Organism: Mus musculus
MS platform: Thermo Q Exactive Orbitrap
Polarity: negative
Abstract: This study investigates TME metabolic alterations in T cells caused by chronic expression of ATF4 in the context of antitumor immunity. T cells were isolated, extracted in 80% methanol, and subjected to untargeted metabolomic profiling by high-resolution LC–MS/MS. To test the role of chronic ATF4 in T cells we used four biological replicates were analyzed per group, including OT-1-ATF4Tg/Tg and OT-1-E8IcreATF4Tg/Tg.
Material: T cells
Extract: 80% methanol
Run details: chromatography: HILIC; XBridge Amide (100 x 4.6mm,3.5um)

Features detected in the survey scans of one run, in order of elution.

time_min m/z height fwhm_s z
1.56 91.0302 3.2e5 10 -
1.56 130.0412 2.4e5 6 -
1.56 110.0359 1.5e5 10 -
1.56 142.0410 5.3e4 10 -
1.59 69.0094 3.9e5 31 -
1.59 89.0274 3.3e5 12 -
1.59 68.0141 3.0e5 31 -
1.59 97.0405 2.1e5 13 -
1.59 95.0251 2.1e5 139 -
1.59 139.0512 1.6e5 288 -
1.59 99.0199 1.5e5 17 -
1.59 85.0298 4.3e4 88 -
1.59 217.1192 3.3e4 83 -
1.59 211.0728 2.8e4 12 -
1.59 147.0200 2.7e4 24 -
1.59 241.1806 2.7e4 78 -
1.62 136.0403 4.3e5 86 -
1.62 162.0771 3.2e5 298 -
1.62 123.0563 2.7e5 67 -
1.62 131.0842 2.0e5 29 -
1.62 144.0414 2.0e5 189 -
1.62 84.0094 1.8e5 16 -
1.62 180.0877 1.7e5 29 -
1.62 145.0982 1.6e5 95 -
1.62 89.9959 1.5e5 28 -
1.62 112.0404 1.4e5 290 -
1.62 87.0202 1.3e5 274 -
1.62 193.0981 1.3e5 28 -
1.62 110.0247 1.2e5 290 -
1.62 151.0512 1.1e5 97 -
1.62 115.0512 1.1e5 32 -
1.62 191.0561 1.1e5 27 -
1.62 185.0930 1.0e5 161 -
1.62 177.0404 9.9e4 295 -
1.62 221.0665 9.3e4 57 -
1.62 208.0825 8.9e4 293 -
1.62 157.0618 8.6e4 285 -
1.62 102.0560 8.0e4 109 -
1.62 257.1142 7.6e4 27 -
1.62 72.9932 7.4e4 29 -
1.62 171.0774 6.9e4 264 -
1.62 179.0562 6.4e4 17 -
1.62 220.0826 6.4e4 285 -
1.62 127.0149 6.3e4 114 -
1.62 243.0984 5.7e4 57 -
1.62 145.0870 5.4e4 47 -
1.62 154.0621 5.4e4 29 -
1.62 172.9578 5.2e4 7 -
1.62 154.0872 4.7e4 9 -
1.62 146.0822 4.2e4 16 -
1.62 129.2095 4.1e4 12 -
1.62 297.2435 3.9e4 24 -
1.62 131.0662 3.7e4 15 -
1.62 131.0599 3.7e4 29 -
1.62 193.0616 3.4e4 56 -
1.62 76.0122 3.2e4 67 -
1.62 102.0307 3.0e4 52 -
1.62 199.0975 2.9e4 83 -
1.62 206.0821 2.9e4 86 -
1.62 142.0257 2.7e4 47 -
1.62 90.0189 2.7e4 7 -
1.62 271.1298 2.3e4 12 -
1.65 130.0821 3.4e5 21 -
1.65 130.0828 3.2e5 31 -
1.65 151.0612 2.6e5 141 1
1.65 93.0094 1.7e5 34 -
1.65 89.0478 1.1e5 27 -
1.65 130.0805 1.1e5 22 -
1.65 147.0451 1.0e5 71 -
1.65 222.0981 9.4e4 87 -
1.65 89.0342 8.4e4 21 -
1.65 130.1036 7.4e4 16 -
1.65 150.0559 6.9e4 85 -
1.65 295.1399 6.9e4 19 -
1.65 165.0668 5.9e4 83 -
1.65 174.0560 5.8e4 45 -
1.65 164.0645 4.8e4 14 -
1.65 181.0983 4.6e4 40 -
1.65 253.8093 4.5e4 10 -
1.65 129.0518 3.4e4 17 -
1.65 229.0980 3.0e4 38 -
1.65 156.0013 2.8e4 43 -
1.65 116.0858 2.8e4 33 -
1.65 145.0618 2.5e4 43 -
1.65 214.1445 2.1e4 12 -
1.67 130.0938 1.1e5 66 -
1.67 295.8075 4.1e4 10 -
1.67 138.0304 3.9e4 15 -
1.67 78.0350 2.4e4 59 -
1.73 130.0471 1.3e5 17 -
1.73 135.9710 5.4e4 64 -
1.73 112.0516 4.4e4 281 -
1.73 156.9972 3.3e4 12 -
1.73 124.0486 2.5e4 17 -
1.73 150.8894 2.2e4 19 -
1.73 129.0749 2.1e4 36 -
1.76 153.0669 2.4e5 139 -
1.76 130.0913 2.1e5 50 -
1.76 100.0402 5.7e4 109 -
1.76 187.0419 5.4e4 26 -
1.76 126.0390 3.2e4 26 -
1.76 214.0485 3.1e4 26 -
1.76 115.0036 2.9e4 57 -
1.76 206.0932 1.8e4 19 -
1.79 116.0678 8.6e4 36 -
1.79 130.0701 6.1e4 27 -
1.79 146.9967 3.1e4 59 -
1.79 311.2954 3.1e4 59 -
1.79 200.1121 2.3e4 49 -
1.82 130.2442 7.5e4 14 -
1.82 89.1135 6.1e4 14 -
1.82 130.0988 5.0e4 19 -
1.85 130.1281 1.1e5 31 -
1.85 89.0026 8.1e4 10 -
1.85 228.0641 3.6e4 40 -
1.85 250.9813 2.5e4 10 -
1.85 282.2517 2.3e4 62 -
1.85 241.1191 2.2e4 54 -
1.88 130.0511 2.6e5 31 -
1.88 160.0403 7.1e4 203 -
1.88 181.0618 6.6e4 224 -
1.88 142.0872 5.4e4 283 -
1.88 227.0823 4.4e4 62 -
1.88 143.9704 4.4e4 107 -
1.88 116.1061 3.7e4 33 -
1.88 156.9974 3.7e4 12 -
1.88 319.1298 3.0e4 63 -
1.88 158.9390 2.5e4 50 -
1.88 203.0824 2.5e4 24 -
1.88 127.0764 2.5e4 61 -
1.88 73.9707 2.4e4 75 -
1.91 183.0774 2.2e5 139 -
1.91 155.0826 1.4e5 261 -
1.91 196.8426 7.7e4 59 -
1.91 179.0825 6.0e4 61 -
1.91 148.0406 4.3e4 149 -
1.91 119.9469 2.9e4 61 -
1.91 212.0750 2.9e4 45 -
1.91 146.9660 2.8e4 14 -
1.91 146.0612 2.8e4 82 -
1.91 233.0928 2.7e4 15 -
1.91 242.2205 2.7e4 50 -
1.91 132.9542 2.4e4 56 -
1.91 270.2516 1.9e4 10 -
1.93 61.9882 3.1e5 63 -
1.93 190.0509 1.0e5 226 -
1.93 157.0981 5.2e4 267 -
1.93 118.0226 2.8e4 92 -
1.93 199.1337 2.7e4 55 -
1.93 104.0118 2.2e4 45 -
1.93 195.0873 2.1e4 10 -
1.93 214.1446 1.8e4 14 -
1.93 122.0271 1.7e4 15 -
1.96 73.0170 1.1e5 63 -
1.96 197.0930 1.0e5 177 -
1.96 220.8870 8.7e4 124 -
1.96 129.0193 8.7e4 134 -
1.96 116.0750 7.4e4 33 -
1.96 111.0087 5.0e4 278 -
1.96 124.0515 3.9e4 95 -
1.96 168.8362 2.9e4 71 -
1.96 185.0566 2.8e4 68 -
1.96 180.0665 2.4e4 33 -
1.96 184.1341 2.4e4 22 -
1.96 61.0202 2.3e4 40 -
1.96 212.0901 2.2e4 28 -
1.96 173.0718 1.9e4 26 -
1.96 254.2205 1.9e4 17 -
1.96 68.9957 1.6e4 16 -
1.99 96.0091 1.4e5 265 -
1.99 86.0251 1.3e5 255 -
1.99 89.0341 4.9e4 17 -
1.99 140.0717 3.7e4 85 -
1.99 137.0720 2.4e4 71 -
2.05 116.0683 7.2e4 10 -
2.05 127.9966 5.7e4 80 -
2.05 228.2048 2.3e4 45 -
2.08 130.0824 2.1e5 57 -
2.08 130.2428 1.5e5 10 -
2.08 113.0356 1.5e5 265 -
2.08 89.1127 1.4e5 19 -
2.08 211.1087 6.3e4 221 -
2.08 211.9212 4.3e4 114 -
2.08 177.0670 2.3e4 21 -
2.08 274.1193 2.1e4 52 -
2.08 104.0433 1.9e4 10 -
2.08 116.0793 1.7e4 10 -
2.08 171.0410 1.6e4 9 -
2.11 158.9117 5.6e4 69 -
2.11 160.9114 5.1e4 68 -
2.11 234.1075 2.6e4 38 -
2.11 169.0870 2.3e4 38 -
2.11 149.0356 2.3e4 68 -
2.11 154.0703 2.3e4 46 -
2.11 184.0807 1.9e4 31 -
2.11 169.9916 1.8e4 7 -
2.14 156.1029 2.6e4 71 -
2.14 192.0777 1.6e4 12 -
2.16 106.0409 1.0e5 7 -
2.16 198.8397 4.7e4 47 -
2.19 134.8946 3.3e5 66 -
2.19 72.0091 1.9e5 269 -
2.19 136.8916 9.8e4 66 -
2.19 135.8946 4.8e4 73 -
2.19 132.9000 2.3e4 28 -
2.19 103.0183 2.0e4 23 -
2.22 98.0246 2.0e5 283 -
2.22 189.0669 9.8e4 262 -
2.22 168.0302 3.1e4 82 -
2.22 129.0606 2.9e4 17 -
2.22 138.0561 2.7e4 90 -
2.22 119.0391 2.3e4 7 -
2.28 129.9311 1.4e5 14 -
2.28 88.9361 1.3e5 23 -
2.28 162.0197 4.7e4 191 -
2.28 136.0514 2.1e4 11 -
2.28 201.1131 1.7e4 12 -
2.31 136.0150 1.9e4 35 -
2.34 129.0667 1.9e4 24 -
2.34 128.9020 1.8e4 14 -
2.34 61.0204 1.8e4 10 -
2.37 89.0222 1.4e5 72 -
2.37 130.1270 9.5e4 55 -
2.37 106.0409 8.3e4 24 -
2.37 89.0471 8.3e4 55 -
2.37 89.0337 4.5e4 14 -
2.37 267.0904 2.9e4 49 -
2.37 115.9414 2.7e4 28 -
2.37 109.0294 2.4e4 63 -
2.37 179.0460 2.1e4 7 -
2.37 149.0606 1.8e4 31 -
2.40 156.9973 4.0e4 26 -
2.40 129.0606 3.0e4 26 -
2.40 119.0392 2.6e4 9 -
2.40 121.0408 2.4e4 19 -
2.40 139.9756 2.3e4 52 -
2.40 207.0775 1.7e4 19 -
2.43 240.1352 4.7e4 78 -
2.43 181.0717 3.5e4 85 -
2.43 172.8302 2.6e4 38 -
2.43 119.1711 2.1e4 16 -
2.43 150.0195 2.1e4 38 -
2.43 233.0929 1.8e4 24 -
2.43 192.0779 1.6e4 14 -
2.46 101.0355 1.6e5 285 -
2.46 130.0711 4.3e4 71 -
2.46 139.0877 3.9e4 80 -
2.46 128.0546 2.3e4 49 -
2.46 133.0756 1.8e4 14 -
2.48 130.0833 1.6e5 30 -
2.48 89.0025 7.3e4 33 -
2.48 116.0673 6.0e4 21 -
2.48 119.0304 2.4e4 11 -
2.51 98.9667 3.6e4 42 -
2.51 136.0514 2.3e4 12 -
2.51 148.0517 2.2e4 33 -
2.51 184.0101 1.9e4 16 -
2.51 238.0831 1.8e4 16 -
2.54 94.9807 3.4e4 70 -
2.54 115.0148 2.7e4 64 -
2.54 203.0229 2.6e4 37 -
2.54 145.0617 2.1e4 37 -
2.54 201.1131 2.0e4 10 -
2.54 85.0021 1.9e4 14 -
2.54 164.0465 1.8e4 17 -
2.57 96.9696 1.1e5 54 -
2.57 167.0461 8.4e4 281 -
2.57 130.0464 7.8e4 14 -
2.57 89.0342 4.0e4 33 -
2.57 222.8840 3.5e4 82 -
2.57 486.1912 3.1e4 7 -
2.57 132.0453 2.0e4 44 -
2.57 213.1494 1.8e4 18 -
2.60 143.0461 5.3e4 265 -
2.60 141.0226 2.6e4 16 -
2.63 200.1404 2.1e4 23 -
2.63 180.0667 1.8e4 14 -
2.63 173.0930 1.6e4 30 -
2.66 239.0671 8.1e4 7 -
2.66 244.9079 6.0e4 7 -
2.66 546.2984 4.9e4 7 -
2.66 183.0411 2.8e4 63 -
2.69 128.0717 2.4e5 288 -
2.69 273.1271 7.2e4 7 -
2.69 165.0305 3.3e4 21 -
2.69 143.0825 3.3e4 92 -
2.69 119.0388 2.6e4 23 -
2.69 141.0556 2.3e4 40 -
2.69 184.1342 2.3e4 16 -
2.69 153.1033 2.0e4 30 -
2.69 61.0202 2.0e4 16 -
2.69 136.0152 1.8e4 14 -
2.72 98.9490 2.5e5 7 -
2.72 293.1791 1.8e5 7 -
2.72 105.9893 1.5e5 9 -
2.72 126.0197 1.1e5 264 -
2.72 152.0023 7.2e4 287 -
2.72 100.9460 6.5e4 7 -
2.72 130.0981 4.1e4 30 -
2.75 309.1742 6.4e4 7 -
2.75 170.0570 2.1e4 70 -
2.75 124.0485 1.7e4 30 -
2.78 89.0272 1.4e5 21 -
2.78 423.1617 8.1e4 7 -
2.78 123.0200 7.0e4 271 -
2.78 130.1043 2.9e4 17 -
2.78 211.0723 2.5e4 71 -
2.78 185.1546 2.1e4 61 -
2.78 267.2327 2.1e4 45 -
2.80 281.0592 2.3e5 7 -
2.80 301.1292 1.2e5 9 -
2.80 462.0674 8.0e4 7 -
2.80 653.3032 7.0e4 14 -
2.80 154.0509 6.0e4 104 -
2.80 170.8332 4.3e4 12 -
2.80 259.1188 4.3e4 7 -
2.80 129.0607 2.4e4 12 -
2.80 228.2049 2.0e4 14 -
2.80 179.0461 1.6e4 21 -
2.83 168.9893 1.6e5 9 -
2.83 212.9791 1.5e5 9 -
2.83 277.1443 1.2e5 7 -
2.83 197.0203 8.3e4 9 -
2.83 176.0352 3.3e4 68 -
2.83 166.0145 3.1e4 73 -
2.86 141.0669 9.1e4 266 -
2.86 187.0069 7.7e4 7 -
2.86 116.0677 5.8e4 44 -
2.86 773.5392 3.3e4 7 -
2.86 198.1498 3.3e4 87 -
2.86 147.0200 2.6e4 59 -
2.86 156.9841 2.4e4 12 -
2.89 671.2691 1.2e5 7 -
2.89 105.9200 4.6e4 7 -
2.89 540.2708 3.0e4 9 -
2.92 244.9314 2.6e4 68 -
2.92 150.0196 2.0e4 10 -
2.95 182.0096 1.5e5 9 -
2.95 273.1342 5.6e4 12 -
2.95 241.0565 5.3e4 12 -
2.95 115.9401 3.0e4 19 -
2.95 89.0309 2.2e4 12 -
2.98 596.3348 4.9e4 7 -
2.98 156.9976 3.2e4 10 -
2.98 129.0508 2.8e4 12 -
2.98 267.0904 2.6e4 23 -
2.98 207.0509 2.5e4 90 -
3.01 313.0785 3.0e5 8 -
3.01 343.1705 2.0e5 7 -
3.01 508.2812 1.8e5 7 -
3.01 140.0354 1.8e5 15 -
3.01 341.1888 8.8e4 7 -
3.01 404.1506 8.7e4 7 -
3.04 325.3114 2.2e5 8 -
3.04 311.2957 2.1e5 8 -
3.04 297.2799 2.0e5 8 -
3.04 320.1617 1.8e5 7 -
3.04 233.1547 1.8e5 7 -
3.04 433.2283 1.4e5 7 -
3.04 339.3271 1.3e5 8 -
3.04 380.1831 1.3e5 7 -
3.04 416.0223 1.3e5 12 -
3.04 153.0306 9.2e4 264 -
3.04 221.1547 8.3e4 10 -
3.04 367.3584 7.3e4 7 -
3.06 785.4792 4.2e5 8 1
3.06 749.5031 4.1e5 7 1
3.06 344.2446 3.9e5 7 -
3.06 596.5267 2.2e5 10 1
3.06 505.3389 1.8e5 8 -
3.06 478.2674 1.3e5 10 -
3.06 426.3416 1.2e5 7 -
3.06 437.2408 9.7e4 13 -
3.06 309.2799 8.1e4 5 -
3.06 305.2488 8.1e4 7 -
3.06 108.5686 7.2e4 7 -
3.06 184.0727 7.1e4 45 -
3.06 388.2242 5.4e4 22 -
3.06 158.9392 5.2e4 10 -
3.06 138.0308 4.9e4 41 -
3.06 405.2246 4.9e4 7 -
3.06 117.0387 4.1e4 68 -
3.06 187.0512 3.5e4 31 -
3.09 747.5211 3.7e5 8 1
3.09 343.2855 2.7e5 7 -
3.09 194.0824 2.2e5 7 -
3.09 572.4825 2.2e5 10 1
3.09 303.2329 2.2e5 7 -
3.09 299.2593 1.4e5 7 -
3.09 433.3145 1.1e5 7 -
3.09 435.2136 1.1e5 7 -
3.09 491.3235 9.2e4 7 -
3.09 180.0666 3.7e4 20 -
3.09 60.0199 2.8e4 60 -
3.12 279.2329 4.3e5 7 -
3.12 130.0511 2.8e5 55 -
3.12 267.2328 2.1e5 10 -
3.12 197.8080 2.1e5 8 -
3.12 255.6596 1.6e5 5 -
3.12 327.2544 1.5e5 8 -
